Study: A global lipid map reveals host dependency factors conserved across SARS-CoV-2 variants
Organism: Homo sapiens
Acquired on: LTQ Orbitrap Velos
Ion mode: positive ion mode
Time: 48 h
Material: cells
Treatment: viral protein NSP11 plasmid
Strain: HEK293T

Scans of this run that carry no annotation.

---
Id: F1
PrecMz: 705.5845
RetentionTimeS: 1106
ms2:
  - [184.0727, 100]
  - [185.1571, 33]
  - [186.1877, 14]
  - [687.6373, 11]

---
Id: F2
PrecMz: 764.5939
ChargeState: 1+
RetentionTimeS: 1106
ms2:
  - [183.9918, 35]
  - [524.3014, 4]
  - [579.4655, 4]
  - [584.6687, 2]
  - [623.4847, 100]
  - [706.5488, 37]
  - [746.5850, 12]

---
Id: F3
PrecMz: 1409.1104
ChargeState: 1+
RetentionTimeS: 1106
ms2:
  - [685.6086, 2]
  - [702.4542, 2]
  - [703.6348, 58]
  - [706.5519, 80]
  - [717.6239, 4]
  - [720.6238, 8]
  - [886.8126, 2]
  - [887.9172, 3]
  - [889.5593, 100]
  - [890.2148, 2]

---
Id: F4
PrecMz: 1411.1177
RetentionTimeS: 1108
ms2:
  - [703.5894, 34]
  - [704.6165, 65]
  - [705.6538, 34]
  - [706.6323, 44]
  - [707.5901, 69]
  - [708.5929, 43]
  - [722.8887, 5]
  - [889.6460, 55]
  - [890.6904, 100]
  - [891.6575, 69]

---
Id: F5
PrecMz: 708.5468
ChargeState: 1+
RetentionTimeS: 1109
ms2:
  - [184.0743, 100]
  - [184.0946, 2]
  - [185.0779, 27]
  - [186.0786, 12]

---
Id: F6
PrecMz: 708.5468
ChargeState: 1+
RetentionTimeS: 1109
ms2:
  - [184.0783, 100]
  - [185.0736, 30]
  - [186.0841, 14]

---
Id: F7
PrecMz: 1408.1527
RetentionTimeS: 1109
ms2:
  - [367.1593, 3]
  - [686.7083, 6]
  - [702.4126, 3]
  - [703.5444, 59]
  - [704.6033, 100]
  - [705.6213, 51]
  - [718.6813, 3]
  - [886.6384, 30]
  - [887.6512, 59]
  - [888.7124, 40]

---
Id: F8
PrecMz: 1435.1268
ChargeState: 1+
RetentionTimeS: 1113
ms2:
  - [685.6298, 2]
  - [702.9384, 6]
  - [703.5828, 53]
  - [717.5609, 3]
  - [732.5048, 77]
  - [733.1231, 4]
  - [746.5609, 8]
  - [914.2216, 3]
  - [915.5408, 100]

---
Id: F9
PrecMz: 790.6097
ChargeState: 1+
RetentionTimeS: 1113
ms2:
  - [184.0169, 47]
  - [262.2500, 14]
  - [603.6329, 5]
  - [604.7701, 6]
  - [605.5770, 22]
  - [610.6974, 23]
  - [628.6398, 10]
  - [649.5471, 100]
  - [732.6027, 51]
  - [747.5934, 5]

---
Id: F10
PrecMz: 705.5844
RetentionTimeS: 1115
ms2:
  - [184.0743, 100]
  - [185.0780, 27]
  - [186.0788, 13]

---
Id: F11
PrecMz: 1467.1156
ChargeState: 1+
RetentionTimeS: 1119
ms2:
  - [732.5707, 42]
  - [733.5815, 100]
  - [734.5739, 93]
  - [735.5560, 34]
  - [746.6040, 6]
  - [747.6083, 12]
  - [748.5885, 13]
  - [749.5946, 6]
  - [917.6279, 7]
  - [1408.0323, 6]

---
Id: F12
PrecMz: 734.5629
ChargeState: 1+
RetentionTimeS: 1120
ms2:
  - [184.0935, 100]
  - [185.0802, 29]
  - [186.0882, 12]

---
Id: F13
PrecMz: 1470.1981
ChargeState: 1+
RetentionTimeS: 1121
ms2:
  - [732.5862, 81]
  - [738.6206, 59]
  - [746.7124, 7]
  - [752.6189, 4]
  - [915.5831, 100]
  - [916.4874, 5]

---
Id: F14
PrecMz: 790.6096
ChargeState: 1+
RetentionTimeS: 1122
ms2:
  - [184.0431, 94]
  - [524.2991, 9]
  - [604.2606, 3]
  - [605.6182, 9]
  - [610.7307, 2]
  - [649.5412, 20]
  - [732.5467, 100]

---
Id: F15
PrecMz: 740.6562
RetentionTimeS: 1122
ms2:
  - [184.0330, 100]
  - [185.0462, 26]
  - [186.0246, 11]
  - [599.5831, 7]
  - [722.6055, 20]

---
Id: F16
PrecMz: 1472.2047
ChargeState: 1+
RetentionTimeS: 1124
ms2:
  - [732.6425, 57]
  - [733.6109, 86]
  - [734.6610, 42]
  - [738.5621, 43]
  - [739.6985, 68]
  - [740.6983, 39]
  - [747.6753, 8]
  - [915.6842, 50]
  - [916.6469, 100]
  - [917.6865, 73]

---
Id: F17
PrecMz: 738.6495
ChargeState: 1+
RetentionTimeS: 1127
ms2:
  - [184.0941, 100]
  - [185.0844, 14]
  - [721.6475, 13]

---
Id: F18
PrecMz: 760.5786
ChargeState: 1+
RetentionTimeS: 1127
ms2:
  - [146.9825, 2]
  - [184.0743, 100]
  - [185.0779, 23]
  - [186.0786, 8]
  - [577.5660, 21]
  - [701.5586, 11]

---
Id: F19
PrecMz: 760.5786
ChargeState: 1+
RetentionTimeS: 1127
ms2:
  - [184.0960, 60]
  - [185.0930, 14]
  - [186.1054, 4]
  - [577.6523, 4]
  - [700.7598, 5]
  - [701.6782, 100]

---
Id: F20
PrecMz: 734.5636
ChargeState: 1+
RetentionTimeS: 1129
ms2:
  - [184.0451, 100]
  - [185.0872, 27]
  - [186.0668, 11]
  - [350.2500, 2]
  - [482.4377, 2]

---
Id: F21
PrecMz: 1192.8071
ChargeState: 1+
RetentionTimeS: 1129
ms2:
  - [841.6180, 30]
  - [897.7291, 44]
  - [989.5965, 42]
  - [1007.3610, 93]
  - [1045.5983, 100]
  - [1063.0626, 35]
  - [1063.7422, 90]
  - [1101.7761, 54]
  - [1118.8691, 42]
  - [1119.6128, 95]

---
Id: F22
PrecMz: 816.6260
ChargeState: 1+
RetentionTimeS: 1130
ms2:
  - [184.1053, 5]
  - [476.4587, 2]
  - [630.7111, 3]
  - [631.6464, 10]
  - [675.4858, 17]
  - [756.7108, 2]
  - [757.9619, 14]
  - [758.5770, 100]
  - [759.3802, 3]
  - [797.6797, 2]

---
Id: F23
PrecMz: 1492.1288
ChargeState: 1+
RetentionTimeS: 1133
ms2:
  - [732.6224, 65]
  - [733.6060, 99]
  - [734.5817, 50]
  - [747.6877, 18]
  - [758.6021, 71]
  - [759.6174, 100]
  - [760.6183, 53]
  - [772.5786, 10]
  - [773.6608, 14]
  - [1433.2023, 9]

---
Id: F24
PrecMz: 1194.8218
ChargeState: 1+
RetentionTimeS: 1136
ms2:
  - [563.3260, 28]
  - [619.3958, 33]
  - [675.4689, 55]
  - [729.3898, 68]
  - [731.5319, 76]
  - [784.6872, 60]
  - [785.4416, 63]
  - [841.1927, 100]
  - [896.1323, 30]
  - [897.4723, 40]

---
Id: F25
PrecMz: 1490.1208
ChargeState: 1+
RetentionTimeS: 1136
ms2:
  - [732.0622, 8]
  - [732.6771, 87]
  - [746.6515, 12]
  - [758.6508, 100]
  - [772.6431, 15]
  - [915.7017, 5]
  - [941.6776, 6]
  - [1431.0553, 5]

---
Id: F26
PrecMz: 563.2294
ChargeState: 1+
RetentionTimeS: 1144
ms2:
  - [149.0045, 22]
  - [159.0423, 23]
  - [171.0423, 19]
  - [201.0589, 29]
  - [213.0566, 20]
  - [231.0654, 36]
  - [249.0865, 46]
  - [379.1216, 18]
  - [397.1527, 32]
  - [457.1889, 100]

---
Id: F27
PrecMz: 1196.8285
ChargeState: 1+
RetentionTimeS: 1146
ms2:
  - [729.3221, 85]
  - [730.3192, 98]
  - [731.3550, 83]
  - [732.4519, 99]
  - [785.6232, 91]
  - [786.3886, 100]
  - [787.3449, 69]
  - [841.6766, 95]
  - [842.4270, 72]
  - [843.2800, 70]

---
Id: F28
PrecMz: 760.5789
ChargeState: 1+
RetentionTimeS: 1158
ms2:
  - [184.0501, 100]
  - [185.0670, 24]
  - [186.0504, 9]
  - [478.3599, 4]
  - [506.4344, 2]
  - [701.6552, 3]

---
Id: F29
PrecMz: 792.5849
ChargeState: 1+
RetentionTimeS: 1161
ms2:
  - [184.0533, 100]
  - [185.0521, 19]
  - [186.0475, 4]
  - [550.4537, 3]
  - [551.4045, 12]
  - [552.4612, 4]
  - [733.5683, 6]

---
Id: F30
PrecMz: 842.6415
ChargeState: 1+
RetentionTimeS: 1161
ms2:
  - [146.9821, 12]
  - [184.0741, 100]
  - [219.1746, 6]
  - [475.2186, 3]
  - [637.5224, 7]
  - [657.5818, 6]
  - [659.5066, 26]
  - [701.5570, 6]
  - [760.4902, 46]
  - [783.4948, 6]

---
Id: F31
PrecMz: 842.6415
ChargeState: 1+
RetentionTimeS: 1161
ms2:
  - [184.1485, 4]
  - [558.4425, 3]
  - [656.7812, 3]
  - [657.6910, 15]
  - [659.6512, 5]
  - [701.6197, 33]
  - [760.6364, 35]
  - [782.7600, 8]
  - [783.6327, 31]
  - [784.7057, 100]

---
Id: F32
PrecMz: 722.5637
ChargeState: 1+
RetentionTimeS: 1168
ms2:
  - [184.0744, 100]
  - [184.0949, 2]
  - [185.0779, 26]
  - [186.0787, 12]
  - [722.5618, 5]

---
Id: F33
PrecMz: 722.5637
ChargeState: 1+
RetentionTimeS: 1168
ms2:
  - [184.0632, 100]
  - [185.0835, 26]
  - [186.1063, 11]
  - [598.6391, 14]
  - [705.4156, 4]

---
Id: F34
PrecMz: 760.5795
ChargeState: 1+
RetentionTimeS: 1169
ms2:
  - [184.0296, 100]
  - [185.0212, 23]
  - [186.0195, 7]
  - [701.5570, 6]
  - [717.5501, 2]

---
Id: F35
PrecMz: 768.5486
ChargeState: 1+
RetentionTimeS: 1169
ms2:
  - [95.0856, 2]
  - [133.0863, 3]
  - [146.9825, 100]
  - [184.0743, 60]
  - [185.0775, 4]
  - [340.2968, 3]
  - [563.5061, 43]
  - [585.4879, 65]
  - [627.5283, 8]
  - [709.4817, 23]

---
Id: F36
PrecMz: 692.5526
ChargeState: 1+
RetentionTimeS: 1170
ms2:
  - [184.0743, 100]
  - [185.0779, 23]
  - [186.0787, 11]
  - [692.5573, 14]

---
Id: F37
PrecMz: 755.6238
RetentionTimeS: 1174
ms2:
  - [184.0266, 100]
  - [185.0008, 25]
  - [186.0267, 9]
  - [572.4706, 3]
  - [695.4557, 4]
  - [696.4595, 13]

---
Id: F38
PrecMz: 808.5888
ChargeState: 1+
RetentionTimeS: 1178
ms2:
  - [184.0114, 100]
  - [524.4196, 3]
  - [624.5375, 7]
  - [625.5504, 2]
  - [747.5248, 5]
  - [748.5255, 39]
  - [749.5247, 12]

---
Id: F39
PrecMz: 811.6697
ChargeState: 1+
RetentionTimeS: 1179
ms2:
  - [183.9897, 85]
  - [185.0593, 24]
  - [186.2024, 8]
  - [207.9743, 11]
  - [714.6269, 21]
  - [725.6546, 6]
  - [752.6148, 10]
  - [753.5942, 100]
  - [768.7239, 10]
  - [794.5126, 11]

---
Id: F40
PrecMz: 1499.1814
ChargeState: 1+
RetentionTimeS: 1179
ms2:
  - [746.5372, 97]
  - [747.5885, 3]
  - [752.6820, 10]
  - [753.6101, 100]
  - [760.5330, 15]
  - [767.6207, 13]
  - [929.6398, 5]
  - [936.7092, 5]
  - [1439.6583, 2]
  - [1440.2853, 5]

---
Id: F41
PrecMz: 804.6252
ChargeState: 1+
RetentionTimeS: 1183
ms2:
  - [184.1411, 11]
  - [605.5094, 49]
  - [606.1141, 4]
  - [619.5708, 78]
  - [631.5006, 6]
  - [663.5472, 73]
  - [745.7329, 15]
  - [746.6025, 100]
  - [761.3511, 7]
  - [775.3842, 3]

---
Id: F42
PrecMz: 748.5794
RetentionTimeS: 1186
ms2:
  - [184.0741, 100]
  - [185.0777, 24]
  - [186.0786, 9]
  - [266.2851, 3]
  - [364.2627, 3]
  - [385.2753, 18]
  - [748.5817, 3]

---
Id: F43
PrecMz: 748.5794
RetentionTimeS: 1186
ms2:
  - [184.0520, 46]
  - [185.0648, 9]
  - [186.0595, 4]
  - [266.3060, 5]
  - [364.3044, 100]
  - [385.2897, 46]
  - [385.9182, 2]
  - [730.5577, 19]

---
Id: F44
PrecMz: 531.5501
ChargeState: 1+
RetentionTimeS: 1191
ms2:
  - [105.0014, 4]
  - [144.1167, 2]
  - [188.0201, 2]
  - [259.3137, 11]
  - [271.3141, 100]
  - [289.3245, 18]
  - [312.9793, 2]
  - [434.4241, 2]

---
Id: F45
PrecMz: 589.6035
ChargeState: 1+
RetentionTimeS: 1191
ms2:
  - [251.1215, 7]
  - [265.3126, 12]
  - [365.3409, 5]
  - [435.3530, 7]
  - [513.6544, 37]
  - [515.4878, 7]
  - [531.4602, 100]
  - [533.7233, 6]
  - [553.3421, 8]
  - [571.6441, 16]

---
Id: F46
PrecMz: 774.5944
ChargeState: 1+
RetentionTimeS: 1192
ms2:
  - [184.0586, 100]
  - [185.0546, 21]
  - [186.0509, 5]
  - [385.2963, 7]
  - [390.2723, 15]
  - [650.6530, 3]
  - [730.5320, 3]
  - [756.5602, 3]

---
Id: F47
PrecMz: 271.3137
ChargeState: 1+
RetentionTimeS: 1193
ms2:
  - [77.0744, 3]
  - [82.0605, 100]
  - [93.1010, 17]
  - [95.0390, 11]
  - [121.0223, 4]
  - [123.0771, 7]
  - [135.1365, 33]
  - [149.0777, 11]
  - [235.2635, 19]
  - [254.3120, 52]

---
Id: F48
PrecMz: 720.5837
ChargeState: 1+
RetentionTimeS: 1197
ms2:
  - [184.0742, 100]
  - [185.0777, 26]
  - [186.0785, 11]

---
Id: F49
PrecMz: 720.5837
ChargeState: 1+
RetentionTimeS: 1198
ms2:
  - [184.0373, 100]
  - [185.0544, 28]
  - [186.0637, 12]
  - [677.5052, 3]

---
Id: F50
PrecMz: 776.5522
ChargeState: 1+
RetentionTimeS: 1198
ms2:
  - [385.3077, 17]
  - [386.2843, 34]
  - [387.2834, 24]
  - [390.2892, 66]
  - [391.2746, 100]
  - [392.2872, 46]
  - [635.5841, 9]
  - [716.5370, 17]
  - [717.5152, 12]
  - [758.5972, 27]

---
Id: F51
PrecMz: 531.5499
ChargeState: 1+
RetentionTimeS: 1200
ms2:
  - [105.0012, 16]
  - [141.0646, 6]
  - [184.0678, 6]
  - [219.9504, 7]
  - [259.3140, 14]
  - [271.3143, 100]
  - [289.3224, 27]
  - [299.8919, 6]
  - [338.6714, 6]
  - [361.2916, 7]

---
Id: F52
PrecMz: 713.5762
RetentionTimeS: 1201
ms2:
  - [141.9606, 2]
  - [225.2227, 4]
  - [324.0191, 2]
  - [570.5499, 14]
  - [571.5526, 15]
  - [572.5566, 100]
  - [661.3989, 2]

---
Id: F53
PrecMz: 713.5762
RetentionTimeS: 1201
ms2:
  - [570.5981, 12]
  - [571.7168, 19]
  - [572.6136, 100]

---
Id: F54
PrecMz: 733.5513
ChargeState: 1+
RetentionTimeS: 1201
ms2:
  - [120.9668, 55]
  - [145.9986, 5]
  - [164.0092, 100]
  - [184.0744, 17]
  - [401.2084, 4]
  - [448.2840, 8]
  - [570.5505, 86]
  - [592.5325, 77]
  - [690.5099, 19]
  - [733.5524, 5]

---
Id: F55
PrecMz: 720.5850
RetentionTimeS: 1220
ms2:
  - [184.0742, 100]
  - [185.0778, 26]
  - [186.0786, 11]
  - [720.5895, 4]

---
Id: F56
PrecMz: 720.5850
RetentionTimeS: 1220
ms2:
  - [184.0020, 100]
  - [185.0067, 27]
  - [186.0158, 11]

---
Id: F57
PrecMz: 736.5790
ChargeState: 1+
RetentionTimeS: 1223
ms2:
  - [184.0742, 100]
  - [185.0778, 25]
  - [186.0786, 10]

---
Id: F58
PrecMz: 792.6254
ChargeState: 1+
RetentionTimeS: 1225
ms2:
  - [184.0184, 27]
  - [605.5465, 7]
  - [606.5320, 5]
  - [607.6616, 27]
  - [651.5419, 100]
  - [733.6911, 18]
  - [734.5999, 90]
  - [749.5070, 3]
  - [770.7650, 2]
  - [774.6240, 10]

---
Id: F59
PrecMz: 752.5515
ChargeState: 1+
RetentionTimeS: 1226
ms2:
  - [364.2688, 82]
  - [365.2428, 100]
  - [366.2583, 51]
  - [387.2649, 32]
  - [388.2786, 66]
  - [389.3008, 52]
  - [390.3020, 36]
  - [391.3037, 47]
  - [392.2816, 30]
  - [734.5433, 77]

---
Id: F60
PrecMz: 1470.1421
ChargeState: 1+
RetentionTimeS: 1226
ms2:
  - [734.5876, 62]
  - [735.6256, 100]
  - [736.6232, 48]
  - [748.6760, 9]
  - [749.6736, 15]
  - [750.7030, 8]
  - [917.6622, 4]
  - [918.7351, 6]
  - [919.7028, 4]
  - [1411.3483, 3]

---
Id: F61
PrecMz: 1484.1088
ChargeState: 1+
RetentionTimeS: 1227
ms2:
  - [743.7842, 15]
  - [747.8511, 19]
  - [749.8035, 22]
  - [751.4755, 34]
  - [769.6814, 19]
  - [781.8456, 20]
  - [811.4761, 28]
  - [989.8059, 38]
  - [1118.0890, 100]
  - [1357.1974, 59]

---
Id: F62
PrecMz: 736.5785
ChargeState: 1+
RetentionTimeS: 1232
ms2:
  - [184.0742, 100]
  - [184.0979, 2]
  - [185.0779, 25]
  - [186.0786, 11]

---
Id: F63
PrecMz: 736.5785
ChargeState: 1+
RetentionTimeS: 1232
ms2:
  - [184.0787, 100]
  - [185.1075, 29]
  - [186.0796, 12]

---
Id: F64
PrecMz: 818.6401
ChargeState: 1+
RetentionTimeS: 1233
ms2:
  - [184.0392, 100]
  - [480.4711, 6]
  - [578.4626, 14]
  - [633.6334, 2]
  - [677.6730, 14]
  - [758.5842, 3]
  - [760.1632, 16]
  - [760.7739, 92]

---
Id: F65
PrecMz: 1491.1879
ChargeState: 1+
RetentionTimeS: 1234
ms2:
  - [730.8538, 7]
  - [731.7032, 56]
  - [745.7997, 4]
  - [760.6388, 100]
  - [761.6443, 3]
  - [774.6947, 9]
  - [943.1656, 29]
  - [943.8041, 97]

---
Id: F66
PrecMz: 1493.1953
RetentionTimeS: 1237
ms2:
  - [731.5792, 33]
  - [732.6666, 70]
  - [733.6194, 35]
  - [760.5959, 54]
  - [761.5945, 76]
  - [762.5892, 54]
  - [775.6639, 16]
  - [943.6631, 50]
  - [944.6847, 100]
  - [945.7163, 70]

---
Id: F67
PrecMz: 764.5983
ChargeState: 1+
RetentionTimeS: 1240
ms2:
  - [184.0514, 100]
  - [185.1060, 40]
  - [186.0856, 44]
  - [187.1173, 12]

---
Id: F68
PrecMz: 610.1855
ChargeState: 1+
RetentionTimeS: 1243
ms2:
  - [91.0578, 13]
  - [149.0456, 19]
  - [167.0562, 13]
  - [221.0854, 26]
  - [239.0962, 27]
  - [285.0111, 45]
  - [299.0632, 33]
  - [355.0715, 100]
  - [400.9863, 12]
  - [418.9971, 13]

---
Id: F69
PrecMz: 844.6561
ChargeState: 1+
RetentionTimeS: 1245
ms2:
  - [184.0939, 20]
  - [659.6736, 58]
  - [703.7012, 5]
  - [783.6185, 3]
  - [784.7745, 4]
  - [786.0579, 8]
  - [786.6891, 100]

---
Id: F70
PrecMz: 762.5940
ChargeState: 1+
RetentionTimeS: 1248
ms2:
  - [184.1174, 100]
  - [185.1053, 25]
  - [186.1066, 10]
  - [378.3180, 14]
  - [385.4194, 5]
  - [744.6627, 2]

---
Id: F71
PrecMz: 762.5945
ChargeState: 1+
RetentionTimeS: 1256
ms2:
  - [184.0605, 100]
  - [185.0483, 22]
  - [186.0575, 7]
  - [480.4008, 2]
  - [506.3215, 3]
  - [718.5741, 4]
  - [719.6028, 7]

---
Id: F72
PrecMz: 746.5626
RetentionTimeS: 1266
ms2:
  - [176.9930, 45]
  - [184.0741, 100]
  - [185.0773, 8]
  - [186.0787, 3]
  - [265.2538, 4]
  - [570.5508, 12]
  - [592.5322, 13]
  - [603.5362, 6]
  - [604.5427, 10]
  - [605.5441, 79]

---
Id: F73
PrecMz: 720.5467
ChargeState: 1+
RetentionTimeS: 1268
ms2:
  - [184.0744, 100]
  - [185.0780, 11]
  - [186.0789, 4]
  - [578.5266, 2]
  - [579.5291, 20]

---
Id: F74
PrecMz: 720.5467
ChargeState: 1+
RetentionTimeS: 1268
ms2:
  - [184.1066, 5]
  - [577.6841, 11]
  - [578.6821, 14]
  - [579.6329, 100]
  - [580.2641, 4]

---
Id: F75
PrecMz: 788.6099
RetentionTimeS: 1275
ms2:
  - [184.0743, 100]
  - [185.0779, 21]
  - [186.0787, 6]

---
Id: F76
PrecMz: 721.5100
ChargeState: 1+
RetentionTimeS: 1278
ms2:
  - [184.0356, 100]
  - [185.0921, 10]
  - [280.2733, 7]
  - [578.4547, 2]
  - [579.4430, 3]
  - [580.6099, 14]
  - [597.5980, 2]

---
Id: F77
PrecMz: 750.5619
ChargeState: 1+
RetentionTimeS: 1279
ms2:
  - [146.9824, 4]
  - [184.0744, 100]
  - [185.0780, 25]
  - [186.0788, 9]

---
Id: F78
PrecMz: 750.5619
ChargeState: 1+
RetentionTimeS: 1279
ms2:
  - [184.0705, 100]
  - [185.0462, 21]
  - [364.3633, 9]
  - [387.3308, 7]
  - [392.3459, 18]
  - [625.6366, 15]
  - [626.5886, 26]
  - [663.5359, 20]
  - [706.5794, 36]
  - [707.6315, 14]

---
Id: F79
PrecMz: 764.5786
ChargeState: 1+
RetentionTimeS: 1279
ms2:
  - [280.2574, 3]
  - [361.2592, 6]
  - [378.2771, 100]
  - [387.2910, 55]
  - [404.2627, 21]
  - [510.3009, 2]
  - [623.5585, 3]
  - [663.5320, 4]
  - [746.5414, 19]

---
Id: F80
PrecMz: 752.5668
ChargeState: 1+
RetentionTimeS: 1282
ms2:
  - [292.2745, 2]
  - [363.3019, 29]
  - [364.2540, 55]
  - [389.3228, 36]
  - [390.3030, 100]
  - [610.9457, 4]
  - [611.5578, 31]
  - [665.5481, 4]
  - [693.5259, 3]
  - [734.6159, 21]

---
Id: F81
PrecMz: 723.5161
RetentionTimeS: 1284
ms2:
  - [120.9668, 26]
  - [146.9826, 61]
  - [184.0739, 60]
  - [185.0783, 23]
  - [186.0789, 23]
  - [577.5199, 30]
  - [599.5023, 43]
  - [603.5380, 82]
  - [625.5204, 100]
  - [680.4719, 10]

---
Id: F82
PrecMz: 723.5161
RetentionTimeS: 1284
ms2:
  - [184.1060, 8]
  - [185.0999, 6]
  - [186.0648, 5]
  - [577.6305, 3]
  - [599.4852, 53]
  - [603.5782, 11]
  - [625.5173, 100]
  - [664.3412, 53]
  - [705.7045, 4]
  - [706.4804, 20]

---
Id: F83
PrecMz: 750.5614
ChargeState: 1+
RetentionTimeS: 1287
ms2:
  - [184.0860, 100]
  - [185.0813, 31]
  - [364.3696, 21]
  - [387.3983, 10]
  - [390.4776, 14]
  - [392.3258, 13]
  - [607.5465, 9]
  - [626.6407, 28]
  - [663.4456, 24]
  - [707.6855, 9]

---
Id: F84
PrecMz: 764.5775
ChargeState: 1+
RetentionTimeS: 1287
ms2:
  - [95.0860, 5]
  - [102.1282, 100]
  - [119.0861, 4]
  - [184.0742, 80]
  - [185.0773, 17]
  - [186.0782, 8]
  - [280.3014, 5]
  - [359.2604, 7]
  - [378.2778, 11]
  - [387.2909, 56]

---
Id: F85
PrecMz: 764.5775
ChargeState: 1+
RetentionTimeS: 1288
ms2:
  - [184.0895, 25]
  - [359.3361, 10]
  - [378.2663, 100]
  - [387.2616, 44]
  - [404.3522, 19]
  - [406.4396, 23]
  - [640.7418, 6]
  - [663.5419, 9]
  - [705.4412, 5]
  - [746.5306, 12]

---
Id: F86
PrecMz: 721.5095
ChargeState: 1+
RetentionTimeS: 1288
ms2:
  - [133.0865, 9]
  - [184.0744, 100]
  - [185.0778, 54]
  - [186.0789, 52]
  - [187.0828, 10]
  - [247.2066, 4]
  - [274.1041, 3]
  - [291.2350, 7]
  - [324.0378, 5]
  - [539.0925, 3]

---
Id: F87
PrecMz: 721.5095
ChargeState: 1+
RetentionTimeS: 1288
ms2:
  - [184.0590, 84]
  - [185.0454, 33]
  - [186.1142, 54]
  - [186.9938, 14]
  - [482.5695, 17]
  - [607.3350, 13]
  - [663.4457, 81]
  - [679.4909, 26]
  - [704.3430, 13]
  - [705.4882, 100]

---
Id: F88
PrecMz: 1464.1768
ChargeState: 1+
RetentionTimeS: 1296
ms2:
  - [719.9723, 9]
  - [720.6173, 100]
  - [734.6049, 13]
  - [744.5942, 77]
  - [758.6228, 14]
  - [903.5825, 6]
  - [927.6182, 9]
  - [1404.6473, 2]
  - [1405.3066, 4]

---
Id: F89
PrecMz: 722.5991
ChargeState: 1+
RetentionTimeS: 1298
ms2:
  - [184.0743, 100]
  - [185.0779, 27]
  - [186.0786, 11]

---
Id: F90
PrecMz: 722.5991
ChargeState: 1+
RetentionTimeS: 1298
ms2:
  - [184.0178, 100]
  - [185.0079, 28]
  - [186.0218, 13]

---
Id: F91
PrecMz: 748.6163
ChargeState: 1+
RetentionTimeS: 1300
ms2:
  - [184.0256, 100]
  - [185.0389, 28]
  - [186.0926, 8]
  - [386.2754, 7]
  - [483.1607, 4]
  - [607.6157, 10]
  - [625.6467, 5]
  - [705.4774, 82]

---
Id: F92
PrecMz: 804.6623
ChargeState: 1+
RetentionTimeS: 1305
ms2:
  - [386.3879, 14]
  - [418.3981, 23]
  - [419.3684, 27]
  - [420.3079, 13]
  - [619.6631, 24]
  - [663.5858, 92]
  - [745.5813, 67]
  - [746.5731, 21]
  - [761.4691, 100]
  - [786.6609, 21]

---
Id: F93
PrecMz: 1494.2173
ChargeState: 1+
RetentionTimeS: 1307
ms2:
  - [746.5790, 61]
  - [747.6064, 100]
  - [748.5892, 52]
  - [760.6203, 9]
  - [761.6506, 17]
  - [762.6533, 8]
  - [929.6599, 4]
  - [930.6523, 7]
  - [931.6963, 5]
  - [1435.1794, 5]

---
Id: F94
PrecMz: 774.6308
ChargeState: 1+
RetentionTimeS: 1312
ms2:
  - [184.0690, 100]
  - [185.0552, 18]
  - [186.0819, 3]
  - [633.6511, 2]
  - [731.5920, 11]

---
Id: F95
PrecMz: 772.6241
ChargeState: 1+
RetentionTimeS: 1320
ms2:
  - [184.0623, 100]
  - [184.9909, 2]
  - [630.6321, 2]
  - [631.6131, 14]

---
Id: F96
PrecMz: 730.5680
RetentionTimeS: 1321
ms2:
  - [184.0745, 17]
  - [292.3037, 4]
  - [293.3054, 6]
  - [339.2913, 62]
  - [340.2947, 100]
  - [341.2976, 66]
  - [390.2779, 9]
  - [391.2826, 15]
  - [392.2867, 11]
  - [712.5674, 4]

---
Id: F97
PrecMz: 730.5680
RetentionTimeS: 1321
ms2:
  - [339.3713, 19]
  - [340.3796, 29]
  - [341.3572, 20]
  - [390.3622, 68]
  - [391.3605, 100]
  - [392.3597, 66]
  - [712.5895, 35]

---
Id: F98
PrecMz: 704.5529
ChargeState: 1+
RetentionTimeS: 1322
ms2:
  - [184.0747, 15]
  - [267.2898, 15]
  - [311.2599, 11]
  - [312.2636, 22]
  - [313.2659, 14]
  - [339.2913, 58]
  - [340.2946, 100]
  - [341.2971, 68]
  - [365.2647, 12]
  - [563.5408, 11]

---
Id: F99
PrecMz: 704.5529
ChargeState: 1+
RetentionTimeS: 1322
ms2:
  - [339.3627, 16]
  - [340.3891, 32]
  - [341.3665, 18]
  - [364.3327, 59]
  - [365.3354, 81]
  - [366.3286, 49]
  - [392.3869, 13]
  - [393.3602, 16]
  - [563.6119, 100]
  - [686.6505, 32]

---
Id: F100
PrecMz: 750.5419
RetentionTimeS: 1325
ms2:
  - [120.9667, 32]
  - [145.9986, 9]
  - [164.0092, 79]
  - [305.2856, 11]
  - [412.2611, 6]
  - [441.2398, 18]
  - [587.5427, 31]
  - [609.5247, 27]
  - [707.5023, 100]
  - [750.5436, 29]

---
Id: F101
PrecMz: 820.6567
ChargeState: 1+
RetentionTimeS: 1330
ms2:
  - [184.0182, 29]
  - [635.6561, 10]
  - [678.9751, 8]
  - [679.6544, 11]
  - [760.5424, 11]
  - [761.6065, 66]
  - [762.6777, 100]
  - [776.6853, 6]
  - [777.4954, 4]
  - [802.6580, 8]

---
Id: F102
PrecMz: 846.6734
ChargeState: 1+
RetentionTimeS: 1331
ms2:
  - [184.0032, 49]
  - [309.2541, 3]
  - [578.4141, 7]
  - [661.6094, 86]
  - [684.7433, 4]
  - [705.4746, 5]
  - [786.7001, 5]
  - [788.6500, 100]

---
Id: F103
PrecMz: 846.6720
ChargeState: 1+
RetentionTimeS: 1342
ms2:
  - [661.6097, 100]
  - [662.4011, 3]
  - [704.9299, 5]
  - [705.6021, 97]
  - [786.5522, 10]
  - [787.5602, 11]
  - [788.5922, 64]
  - [802.5410, 3]

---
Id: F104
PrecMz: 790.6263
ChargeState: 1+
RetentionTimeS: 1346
ms2:
  - [125.0003, 2]
  - [184.0742, 100]
  - [185.0777, 20]
  - [186.0786, 6]

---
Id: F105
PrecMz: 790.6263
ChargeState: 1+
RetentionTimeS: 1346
ms2:
  - [184.0644, 100]
  - [185.0712, 24]
  - [186.0740, 7]
  - [406.4500, 2]
  - [441.2952, 4]
  - [506.4511, 8]
  - [746.5879, 5]
  - [747.6102, 9]

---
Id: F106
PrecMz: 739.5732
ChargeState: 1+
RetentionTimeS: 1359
ms2:
  - [400.3552, 11]
  - [414.3817, 4]
  - [558.6628, 45]
  - [559.6532, 27]
  - [560.7427, 8]
  - [561.7133, 7]
  - [576.6617, 16]
  - [577.6782, 11]
  - [695.6413, 100]
  - [696.6404, 77]

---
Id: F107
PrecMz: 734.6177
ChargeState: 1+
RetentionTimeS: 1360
ms2:
  - [95.0858, 3]
  - [109.1016, 2]
  - [120.9668, 6]
  - [184.0743, 100]
  - [185.0783, 2]
  - [283.2647, 12]
  - [284.2681, 12]
  - [285.2712, 5]
  - [593.5541, 15]
  - [636.5396, 3]

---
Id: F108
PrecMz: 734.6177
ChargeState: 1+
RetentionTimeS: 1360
ms2:
  - [184.1018, 11]
  - [284.3388, 5]
  - [285.3305, 3]
  - [493.4084, 3]
  - [494.3986, 3]
  - [592.8399, 4]
  - [593.6656, 100]
  - [614.6200, 4]
  - [636.6497, 14]

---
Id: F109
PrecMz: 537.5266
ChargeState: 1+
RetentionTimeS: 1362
ms2:
  - [123.1299, 9]
  - [141.1836, 16]
  - [155.1189, 12]
  - [225.2424, 23]
  - [263.2847, 22]
  - [281.2636, 100]
  - [282.3391, 15]
  - [297.3674, 26]
  - [299.3059, 22]
  - [519.7809, 13]

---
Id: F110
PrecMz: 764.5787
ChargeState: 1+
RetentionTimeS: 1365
ms2:
  - [120.9668, 12]
  - [164.0092, 18]
  - [184.0744, 12]
  - [250.2544, 10]
  - [262.2544, 100]
  - [280.2650, 10]
  - [586.5951, 4]
  - [601.5592, 5]
  - [623.5400, 7]
  - [721.5179, 17]

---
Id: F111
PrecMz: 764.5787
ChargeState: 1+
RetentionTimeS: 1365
ms2:
  - [184.0652, 6]
  - [262.2846, 58]
  - [386.2786, 5]
  - [584.5789, 82]
  - [586.6547, 12]
  - [602.6703, 31]
  - [623.5767, 8]
  - [641.6138, 5]
  - [720.6617, 4]
  - [721.6096, 100]

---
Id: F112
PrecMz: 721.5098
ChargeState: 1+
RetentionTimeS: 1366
ms2:
  - [184.0231, 85]
  - [437.3975, 7]
  - [481.3874, 43]
  - [578.5841, 10]
  - [579.7430, 12]
  - [580.6133, 41]
  - [597.5986, 10]
  - [601.5709, 42]
  - [623.6015, 100]
  - [702.9070, 9]

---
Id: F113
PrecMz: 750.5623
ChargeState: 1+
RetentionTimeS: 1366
ms2:
  - [120.9666, 7]
  - [146.9831, 4]
  - [164.0094, 12]
  - [184.0743, 100]
  - [185.0778, 27]
  - [186.0789, 13]
  - [307.3022, 3]
  - [609.5272, 6]
  - [626.5887, 4]
  - [707.5015, 16]

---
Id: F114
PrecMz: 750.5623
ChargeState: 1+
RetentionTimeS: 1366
ms2:
  - [184.0443, 77]
  - [185.0552, 18]
  - [387.3757, 5]
  - [603.5991, 6]
  - [609.6033, 21]
  - [625.7720, 22]
  - [626.6686, 29]
  - [663.5578, 8]
  - [707.5073, 100]
  - [732.4197, 6]

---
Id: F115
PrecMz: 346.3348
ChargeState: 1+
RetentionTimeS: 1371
ms2:
  - [81.0771, 38]
  - [93.1138, 21]
  - [95.0748, 36]
  - [96.1295, 18]
  - [109.0763, 22]
  - [111.1266, 25]
  - [113.0957, 18]
  - [121.0791, 77]
  - [135.1054, 100]
  - [149.1697, 48]

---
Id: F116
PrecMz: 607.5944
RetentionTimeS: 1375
ms2:
  - [95.0862, 5]
  - [102.0141, 3]
  - [111.1179, 3]
  - [121.1019, 3]
  - [265.2745, 5]
  - [382.1880, 3]
  - [439.2039, 13]
  - [495.2681, 100]
  - [538.2040, 4]
  - [551.3320, 54]

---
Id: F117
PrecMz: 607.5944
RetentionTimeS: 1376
ms2:
  - [299.2726, 14]
  - [300.2685, 19]
  - [301.3039, 11]
  - [347.3838, 19]
  - [348.4011, 15]
  - [495.2706, 15]
  - [551.2990, 100]
  - [572.5977, 51]
  - [589.5864, 13]
  - [590.5504, 48]

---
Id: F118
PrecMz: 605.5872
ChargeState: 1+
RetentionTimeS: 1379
ms2:
  - [195.2093, 10]
  - [264.2684, 45]
  - [265.2910, 50]
  - [293.3593, 8]
  - [299.2862, 74]
  - [346.3524, 72]
  - [569.7302, 10]
  - [570.6147, 95]
  - [587.5877, 49]
  - [588.6077, 100]
